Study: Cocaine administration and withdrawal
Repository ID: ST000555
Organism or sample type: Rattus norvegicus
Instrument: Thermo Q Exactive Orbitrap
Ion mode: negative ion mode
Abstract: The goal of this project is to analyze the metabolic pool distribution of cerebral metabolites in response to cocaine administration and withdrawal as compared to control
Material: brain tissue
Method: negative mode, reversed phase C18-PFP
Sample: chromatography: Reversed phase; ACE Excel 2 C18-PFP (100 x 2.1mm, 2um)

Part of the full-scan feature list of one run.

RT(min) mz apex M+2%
4.67 667.3 1.5e4 -
4.67 689.3 1.2e4 -
4.67 522.7 1.1e4 -
4.67 645.0 1.0e4 -
4.67 373.2 6.5e3 -
4.67 351.2 6.3e3 -
4.68 416.9 2.9e4 -
4.68 439.2 1.9e4 -
4.68 241.2 1.6e4 -
4.68 522.9 9.3e3 -
4.68 405.4 6.6e3 -
4.68 795.2 6.0e3 -
4.68 430.9 5.8e3 -
4.68 391.3 5.6e3 -
4.68 375.1 8.0e3 -
4.68 414.4 7.7e3 -
4.68 545.1 5.6e3 -
4.69 593.1 6.9e3 -
4.71 357.2 1.9e4 -
4.71 167.0 1.2e4 -
4.71 269.2 5.6e3 -
4.72 364.3 2.3e4 -
4.72 448.1 7.0e3 -
4.72 382.3 5.9e3 -
4.73 315.2 1.1e4 -
4.73 271.2 7.8e3 -
4.74 484.7 6.5e3 -
4.74 395.3 6.2e3 -
4.74 487.5 5.9e3 -
4.74 407.1 5.9e3 -
4.74 371.1 5.7e3 -
4.75 301.1 1.5e4 -
4.76 401.0 9.0e3 -
4.76 440.4 8.8e3 -
4.78 425.2 1.5e4 -
4.78 213.2 1.2e4 -
4.78 303.2 8.9e3 -
4.78 193.1 6.6e3 -
4.79 241.2 1.5e4 -
4.79 250.8 1.1e4 -
